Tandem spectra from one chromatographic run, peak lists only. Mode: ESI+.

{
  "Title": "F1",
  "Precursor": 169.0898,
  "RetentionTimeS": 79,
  "msms": [[144.0089, 13], [130.9323, 7], [128.9875, 13], [128.9480, 10], [125.9861, 10], [105.0715, 9], [88.9550, 19], [87.9565, 10], [86.9701, 11], [84.9587, 100]]
}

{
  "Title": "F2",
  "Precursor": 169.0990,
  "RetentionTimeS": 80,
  "msms": [[148.9730, 7], [128.0150, 11], [108.9441, 11], [100.0484, 7], [98.9563, 7], [94.0615, 11], [88.9534, 17], [88.9057, 8], [84.9595, 100], [80.9444, 10]]
}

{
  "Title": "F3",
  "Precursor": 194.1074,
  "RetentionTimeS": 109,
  "msms": [[178.9459, 8], [170.9131, 13], [167.9956, 8], [154.9419, 14], [136.0472, 8], [135.0444, 100], [118.9414, 9], [118.9198, 16], [112.9566, 7], [107.0494, 43]]
}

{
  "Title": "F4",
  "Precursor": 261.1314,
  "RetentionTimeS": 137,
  "msms": [[261.1308, 100], [225.0464, 10], [205.9726, 9], [196.8703, 9], [169.9236, 9], [161.1000, 11], [144.9826, 11], [128.9950, 10], [128.9719, 10], [120.0827, 11]]
}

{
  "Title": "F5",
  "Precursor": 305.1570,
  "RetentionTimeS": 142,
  "msms": [[305.1557, 100], [253.8774, 13], [234.9074, 11], [231.0160, 14], [229.1672, 8], [200.9683, 9], [180.8908, 8], [158.9934, 8], [151.9770, 8], [128.9881, 9]]
}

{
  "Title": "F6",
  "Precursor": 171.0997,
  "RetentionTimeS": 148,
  "msms": [[122.0227, 11], [117.0362, 7], [108.9134, 9], [99.0048, 6], [96.0328, 7], [91.9022, 7], [90.9031, 100], [88.9877, 7], [88.0157, 6], [84.9584, 22]]
}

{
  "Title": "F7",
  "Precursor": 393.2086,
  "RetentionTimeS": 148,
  "msms": [[393.2097, 100], [334.9126, 14], [330.8286, 15], [315.3416, 15], [288.9020, 16], [287.8819, 13], [236.9014, 14], [140.9849, 13], [130.0835, 15], [120.9355, 15]]
}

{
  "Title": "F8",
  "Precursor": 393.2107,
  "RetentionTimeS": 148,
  "msms": [[393.2086, 100], [364.8574, 11], [327.1841, 11], [306.9963, 10], [301.9507, 11], [251.1191, 12], [234.9445, 13], [210.9653, 11], [159.0454, 11], [84.9571, 10]]
}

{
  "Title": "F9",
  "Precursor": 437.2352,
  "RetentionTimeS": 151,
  "msms": [[437.2357, 100], [412.0312, 8], [384.0197, 8], [345.3601, 8], [328.9092, 8], [303.7950, 8], [292.1902, 9], [225.0326, 14], [220.9645, 8], [201.0623, 7]]
}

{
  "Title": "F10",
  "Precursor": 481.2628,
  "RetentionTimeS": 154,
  "msms": [[481.2648, 100], [445.1948, 11], [363.0490, 18], [341.1631, 12], [321.1336, 14], [319.0445, 11], [307.9547, 13], [262.1206, 11], [170.0640, 23], [97.9941, 12]]
}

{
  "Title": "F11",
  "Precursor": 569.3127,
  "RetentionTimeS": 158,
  "msms": [[569.3099, 100], [566.7819, 11], [491.8109, 12], [470.0878, 12], [417.9906, 11], [393.2837, 15], [382.3757, 12], [304.9831, 11], [282.8953, 12], [258.0599, 13]]
}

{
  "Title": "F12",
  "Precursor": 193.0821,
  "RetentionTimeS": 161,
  "msms": [[188.9224, 12], [177.0503, 8], [158.0678, 7], [135.0428, 100], [131.9276, 7], [118.0309, 8], [107.9580, 7], [107.0485, 35], [98.9859, 7], [76.9267, 8]]
}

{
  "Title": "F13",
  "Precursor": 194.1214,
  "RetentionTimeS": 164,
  "msms": [[194.1195, 15], [164.0090, 8], [154.9146, 10], [137.0158, 8], [135.0444, 100], [113.9116, 9], [107.0498, 50], [105.0672, 12], [85.0745, 12], [83.9293, 13]]
}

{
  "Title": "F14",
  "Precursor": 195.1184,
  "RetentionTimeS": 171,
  "msms": [[187.0010, 13], [184.9444, 15], [156.9637, 13], [154.9399, 17], [154.0749, 18], [153.0682, 11], [152.9044, 16], [135.0429, 100], [112.0995, 11], [107.0487, 71]]
}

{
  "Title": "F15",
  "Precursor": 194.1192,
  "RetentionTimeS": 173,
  "msms": [[194.1180, 31], [159.9698, 11], [135.0434, 81], [124.9888, 11], [108.0518, 25], [107.9309, 17], [107.0483, 100], [93.0432, 15], [90.9029, 16], [87.9434, 11]]
}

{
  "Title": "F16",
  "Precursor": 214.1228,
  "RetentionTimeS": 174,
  "msms": [[214.1242, 89], [196.1032, 12], [186.0920, 100], [185.0792, 60], [175.0245, 15], [146.9670, 15], [139.0407, 14], [133.9324, 39], [131.9331, 24], [84.9597, 34]]
}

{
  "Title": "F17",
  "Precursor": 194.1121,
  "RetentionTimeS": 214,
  "msms": [[186.9318, 12], [171.0486, 10], [169.0212, 7], [152.9070, 7], [149.9299, 7], [137.0528, 7], [136.0510, 6], [135.0438, 53], [107.0492, 100], [105.0021, 8]]
}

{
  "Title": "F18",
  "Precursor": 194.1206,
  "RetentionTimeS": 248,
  "msms": [[194.1183, 25], [161.0616, 12], [148.1143, 11], [139.9915, 10], [137.0519, 14], [135.0442, 100], [108.0517, 22], [107.0486, 54], [98.9811, 9], [84.9596, 9]]
}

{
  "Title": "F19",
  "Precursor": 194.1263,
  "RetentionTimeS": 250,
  "msms": [[191.9469, 9], [169.1345, 9], [163.9467, 10], [162.0853, 8], [154.9791, 9], [149.0587, 14], [135.0434, 100], [131.0036, 9], [107.0488, 58], [76.9270, 10]]
}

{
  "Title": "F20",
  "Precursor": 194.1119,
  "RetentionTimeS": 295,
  "msms": [[188.9664, 10], [177.0578, 11], [174.0950, 9], [152.0202, 9], [150.0612, 14], [142.9432, 7], [136.0525, 12], [135.0442, 100], [107.0489, 34], [84.9600, 8]]
}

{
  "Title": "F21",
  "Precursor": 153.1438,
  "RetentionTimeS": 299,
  "msms": [[135.0636, 77], [133.9530, 57], [125.1072, 100], [124.1009, 37], [105.0685, 67], [102.9548, 59], [96.0813, 40], [90.9044, 37], [83.9493, 49], [76.9262, 50]]
}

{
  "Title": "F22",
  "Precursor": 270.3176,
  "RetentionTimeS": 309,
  "msms": [[268.3127, 16], [261.1016, 13], [207.9419, 15], [186.8247, 12], [186.2220, 100], [184.2061, 18], [151.0443, 12], [144.9907, 13], [112.9936, 13], [84.9591, 29]]
}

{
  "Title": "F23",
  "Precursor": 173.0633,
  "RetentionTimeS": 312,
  "msms": [[168.9917, 10], [162.0202, 12], [143.9977, 13], [131.9735, 13], [131.9342, 21], [126.9237, 12], [126.0432, 10], [112.9369, 11], [92.9016, 51], [90.9026, 100]]
}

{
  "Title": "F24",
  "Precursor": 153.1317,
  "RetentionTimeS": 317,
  "msms": [[151.1073, 100], [131.9304, 73], [125.1034, 67], [112.0714, 67], [99.0951, 75], [96.0787, 56], [84.9644, 94], [83.9301, 36], [81.9364, 63]]
}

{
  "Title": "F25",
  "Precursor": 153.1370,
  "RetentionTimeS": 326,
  "msms": [[153.1397, 100], [138.9508, 11], [128.9633, 16], [127.0876, 16], [112.0861, 12], [111.0907, 14], [105.0320, 14], [103.9518, 13], [100.9421, 11], [89.9416, 11]]
}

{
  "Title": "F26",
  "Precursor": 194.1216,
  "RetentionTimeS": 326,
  "msms": [[191.9504, 10], [172.9138, 9], [146.1021, 13], [136.0484, 16], [135.0442, 100], [133.9372, 9], [132.9285, 11], [108.0509, 11], [84.9605, 8], [82.9343, 10]]
}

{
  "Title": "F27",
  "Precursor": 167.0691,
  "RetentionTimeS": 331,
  "msms": [[126.9695, 11], [122.0332, 10], [120.9776, 11], [115.0569, 18], [107.0859, 11], [100.9254, 11], [91.0528, 13], [84.9595, 100], [79.0585, 14], [77.0368, 33]]
}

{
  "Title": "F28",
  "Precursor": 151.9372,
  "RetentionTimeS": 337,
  "msms": [[150.1310, 38], [136.9327, 50], [117.9450, 68], [112.0982, 41], [99.9477, 97], [97.0865, 40], [94.0440, 52], [92.0254, 37], [90.9026, 100], [81.0555, 49]]
}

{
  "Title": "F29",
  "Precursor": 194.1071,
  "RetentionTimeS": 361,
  "msms": [[188.9213, 7], [148.0949, 8], [140.9498, 8], [136.0477, 20], [135.0437, 100], [108.0525, 7], [107.0483, 26], [92.8984, 7], [84.9610, 7], [83.9304, 8]]
}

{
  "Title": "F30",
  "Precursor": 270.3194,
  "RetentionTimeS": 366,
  "msms": [[270.3171, 100], [260.9359, 6], [258.0842, 5], [222.1365, 17], [220.8799, 5], [186.2217, 19], [158.9268, 5], [145.0491, 5], [134.1066, 6], [131.9725, 8]]
}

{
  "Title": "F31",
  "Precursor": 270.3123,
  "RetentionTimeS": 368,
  "msms": [[270.3156, 100], [231.0785, 10], [222.0581, 8], [187.2237, 14], [186.2189, 19], [184.2063, 12], [167.0128, 8], [127.9728, 8], [105.0678, 9], [81.0687, 9]]
}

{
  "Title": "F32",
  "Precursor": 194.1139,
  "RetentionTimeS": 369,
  "msms": [[190.9719, 9], [189.9401, 7], [158.9601, 9], [149.9084, 7], [148.0994, 8], [135.0441, 100], [107.0492, 21], [90.9016, 14], [79.0525, 6], [77.0370, 6]]
}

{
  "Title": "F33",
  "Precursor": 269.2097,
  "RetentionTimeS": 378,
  "msms": [[269.2135, 54], [235.0709, 33], [186.2251, 100], [186.1185, 41], [184.2079, 36], [183.9120, 41], [153.0771, 33], [141.0586, 41], [100.1131, 36], [78.9849, 32]]
}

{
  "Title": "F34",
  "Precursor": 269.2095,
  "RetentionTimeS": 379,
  "msms": [[222.1397, 55], [211.1103, 50], [209.0770, 57], [204.1241, 53], [203.0443, 69], [187.2229, 73], [186.2228, 100], [123.1146, 49], [100.9375, 54], [95.0869, 54]]
}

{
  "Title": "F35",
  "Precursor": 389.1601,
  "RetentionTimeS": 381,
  "msms": [[323.0719, 51], [305.0648, 48], [288.0531, 17], [287.0545, 33], [249.0496, 35], [248.0499, 16], [247.0460, 100], [229.0334, 91], [212.0406, 10], [211.0219, 63]]
}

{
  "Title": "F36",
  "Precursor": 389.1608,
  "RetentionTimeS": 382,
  "msms": [[323.0796, 42], [306.0666, 16], [305.0685, 33], [287.0558, 100], [249.0462, 19], [247.0459, 68], [230.0329, 16], [229.0371, 73], [211.0249, 65], [91.0535, 37]]
}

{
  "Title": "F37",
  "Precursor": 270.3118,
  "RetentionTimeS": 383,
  "msms": [[263.0878, 14], [188.0880, 13], [187.2243, 19], [186.2214, 100], [184.2040, 18], [161.0061, 16], [159.0339, 12], [121.0992, 29], [102.1244, 18], [95.0838, 13]]
}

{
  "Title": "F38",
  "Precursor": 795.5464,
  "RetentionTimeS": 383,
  "msms": [[795.5392, 100], [736.0609, 12], [539.5231, 7], [538.5182, 7], [442.9632, 7], [437.1880, 7], [264.9320, 7], [242.8442, 7], [133.9319, 9], [80.9469, 10]]
}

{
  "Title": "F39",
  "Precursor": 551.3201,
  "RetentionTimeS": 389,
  "msms": [[551.3200, 100], [377.2919, 7], [357.1028, 8], [350.2744, 7], [317.2126, 8], [306.8485, 6], [297.0581, 7], [269.1614, 7], [268.9434, 7], [215.0655, 8]]
}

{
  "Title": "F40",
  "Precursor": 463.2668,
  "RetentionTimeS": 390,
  "msms": [[463.2651, 100], [403.1145, 8], [359.2189, 13], [239.9593, 9], [231.8769, 7], [208.9929, 8], [193.0799, 7], [184.0739, 10], [176.9877, 9], [171.0613, 8]]
}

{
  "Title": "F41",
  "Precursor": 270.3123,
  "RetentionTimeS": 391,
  "msms": [[270.3160, 100], [189.0063, 3], [187.2243, 4], [186.2208, 17], [184.8877, 4], [181.1033, 3], [158.0379, 4], [133.0985, 5], [109.0991, 6], [108.0930, 4]]
}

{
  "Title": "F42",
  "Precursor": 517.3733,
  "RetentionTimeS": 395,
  "msms": [[517.3746, 100], [515.3535, 9], [443.1505, 8], [302.0570, 7], [275.2808, 7], [264.9318, 9], [209.0813, 9], [196.9165, 6], [105.1061, 7], [95.0100, 7]]
}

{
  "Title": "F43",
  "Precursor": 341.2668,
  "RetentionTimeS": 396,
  "msms": [[341.2650, 100], [240.2293, 9], [176.1391, 8], [172.0014, 8], [128.0608, 7], [118.9693, 7], [114.0962, 9], [107.0874, 10], [96.0896, 11], [84.0854, 7]]
}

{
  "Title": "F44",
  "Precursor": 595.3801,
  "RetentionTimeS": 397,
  "msms": [[595.3807, 100], [512.8334, 5], [501.2536, 4], [403.2328, 5], [295.1126, 5], [273.0418, 5], [256.2952, 5], [254.1664, 4], [253.8876, 4], [136.0811, 5]]
}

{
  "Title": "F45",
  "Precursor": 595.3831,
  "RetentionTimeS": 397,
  "msms": [[595.3821, 100], [593.4163, 7], [579.1829, 7], [538.0393, 8], [320.8556, 7], [283.2854, 9], [216.9019, 7], [209.0843, 7], [168.0684, 8], [123.0768, 6]]
}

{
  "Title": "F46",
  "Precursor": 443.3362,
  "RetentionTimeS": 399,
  "msms": [[443.3340, 100], [441.3212, 10], [395.9977, 8], [376.1758, 7], [367.2002, 7], [208.9206, 8], [175.1134, 9], [158.9719, 8], [137.0936, 9], [137.0119, 7]]
}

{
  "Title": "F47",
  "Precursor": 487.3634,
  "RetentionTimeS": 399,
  "msms": [[487.3668, 100], [485.4869, 7], [365.1135, 5], [321.1663, 6], [311.2781, 6], [283.2638, 11], [249.1132, 7], [228.2362, 8], [207.1083, 7], [158.9660, 5]]
}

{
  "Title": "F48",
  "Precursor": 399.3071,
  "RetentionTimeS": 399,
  "msms": [[399.3079, 100], [397.3618, 9], [283.2611, 8], [258.0027, 10], [243.0806, 11], [195.0461, 8], [184.0754, 21], [151.9946, 8], [133.9681, 7], [124.9971, 11]]
}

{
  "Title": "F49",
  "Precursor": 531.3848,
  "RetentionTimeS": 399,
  "msms": [[531.3854, 100], [529.3657, 20], [513.5012, 7], [356.3139, 7], [315.1863, 7], [312.0246, 7], [263.1622, 8], [219.9127, 8], [193.8807, 7], [182.9205, 9]]
}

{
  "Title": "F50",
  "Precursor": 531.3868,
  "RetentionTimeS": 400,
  "msms": [[531.3848, 100], [529.3837, 2], [475.3462, 3], [418.7234, 3], [377.9554, 3], [283.2612, 4], [243.9419, 4], [181.9786, 3], [101.0181, 2], [83.0491, 3]]
}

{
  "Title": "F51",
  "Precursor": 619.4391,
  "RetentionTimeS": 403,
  "msms": [[619.4385, 100], [558.0209, 30], [540.0075, 95], [477.9940, 33], [475.9833, 13], [457.9836, 13], [455.9930, 28], [393.9700, 20], [391.9742, 12], [331.9537, 12]]
}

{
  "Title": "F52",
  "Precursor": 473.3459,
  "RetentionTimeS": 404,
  "msms": [[473.3465, 100], [470.4802, 9], [431.3338, 6], [250.1428, 6], [217.1109, 7], [213.0584, 9], [200.9532, 8], [146.9542, 6], [134.9193, 7], [80.9456, 6]]
}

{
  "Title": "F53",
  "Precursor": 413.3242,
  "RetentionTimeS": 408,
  "msms": [[413.3216, 100], [371.1942, 8], [369.3423, 8], [267.1159, 8], [237.0103, 8], [184.8820, 9], [163.1455, 7], [161.0649, 9], [137.0231, 10], [126.0383, 11]]
}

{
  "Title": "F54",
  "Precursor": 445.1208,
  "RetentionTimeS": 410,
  "msms": [[443.3348, 100], [360.0250, 8], [359.0314, 18], [342.9966, 5], [227.0435, 4], [207.0401, 9], [194.0485, 4], [167.0564, 4], [147.0686, 6], [95.0814, 4]]
}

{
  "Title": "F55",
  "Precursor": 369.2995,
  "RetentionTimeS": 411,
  "msms": [[369.2986, 100], [355.0891, 11], [332.1472, 10], [325.2288, 12], [287.0195, 10], [273.1564, 12], [267.0034, 13], [247.1339, 9], [187.0293, 12], [95.0859, 9]]
}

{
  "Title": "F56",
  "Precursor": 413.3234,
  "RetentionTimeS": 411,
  "msms": [[413.3269, 100], [374.1367, 9], [354.1222, 18], [327.2282, 10], [323.2229, 11], [213.0638, 12], [184.8841, 14], [179.1019, 10], [119.0872, 11], [109.1022, 10]]
}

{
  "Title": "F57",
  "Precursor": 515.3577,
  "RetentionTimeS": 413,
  "msms": [[515.3608, 100], [513.3715, 29], [512.5015, 13], [389.2535, 17], [318.9713, 13], [283.2598, 20], [257.2645, 16], [256.2649, 32], [245.0801, 12], [183.9214, 14]]
}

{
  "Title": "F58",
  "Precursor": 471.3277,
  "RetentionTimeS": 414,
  "msms": [[471.3279, 100], [469.3469, 8], [469.2782, 10], [415.2974, 8], [367.7970, 8], [230.2508, 9], [200.8609, 8], [187.0075, 8], [125.0627, 9], [90.9749, 14]]
}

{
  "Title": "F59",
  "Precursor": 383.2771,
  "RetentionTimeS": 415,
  "msms": [[383.2762, 100], [352.6849, 12], [256.2231, 8], [225.0921, 10], [197.0614, 12], [188.0010, 7], [184.8950, 8], [151.0374, 9], [141.0649, 7], [83.0797, 9]]
}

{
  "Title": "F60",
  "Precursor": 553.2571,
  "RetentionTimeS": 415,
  "msms": [[553.2593, 100], [551.6297, 30], [550.6255, 56], [509.2903, 13], [503.1378, 15], [464.3130, 16], [353.2649, 27], [315.2613, 12], [283.2561, 17], [80.9479, 14]]
}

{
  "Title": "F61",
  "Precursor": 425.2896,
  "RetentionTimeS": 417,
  "msms": [[425.2838, 100], [409.3151, 11], [315.1552, 9], [315.1184, 9], [185.0439, 10], [184.9496, 9], [184.8902, 14], [167.1059, 15], [159.0273, 9], [91.8738, 10]]
}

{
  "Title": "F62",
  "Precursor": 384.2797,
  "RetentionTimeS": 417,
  "msms": [[343.0189, 65], [329.2511, 78], [323.1523, 61], [233.1824, 55], [184.0763, 60], [145.0286, 57], [143.0018, 75], [140.9842, 55], [121.0685, 54], [85.1001, 100]]
}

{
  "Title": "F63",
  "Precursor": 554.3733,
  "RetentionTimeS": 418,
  "msms": [[554.3737, 88], [552.3628, 14], [551.6263, 27], [497.2653, 14], [408.7771, 19], [311.2955, 100], [309.2858, 12], [283.2636, 54], [226.9512, 36], [177.0914, 16]]
}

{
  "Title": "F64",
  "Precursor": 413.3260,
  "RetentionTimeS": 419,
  "msms": [[413.3245, 100], [312.9666, 8], [284.8151, 6], [249.1031, 6], [209.0806, 7], [185.8837, 7], [142.9576, 7], [85.0333, 5], [82.9455, 5], [80.9478, 8]]
}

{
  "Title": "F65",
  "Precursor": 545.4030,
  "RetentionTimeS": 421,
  "msms": [[545.4088, 100], [443.3367, 7], [433.0087, 7], [407.3484, 7], [313.1685, 9], [286.0320, 8], [280.8754, 7], [181.0840, 8], [179.1077, 7], [80.9485, 7]]
}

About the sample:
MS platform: maXis
Method: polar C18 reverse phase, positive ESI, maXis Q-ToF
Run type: blank
Data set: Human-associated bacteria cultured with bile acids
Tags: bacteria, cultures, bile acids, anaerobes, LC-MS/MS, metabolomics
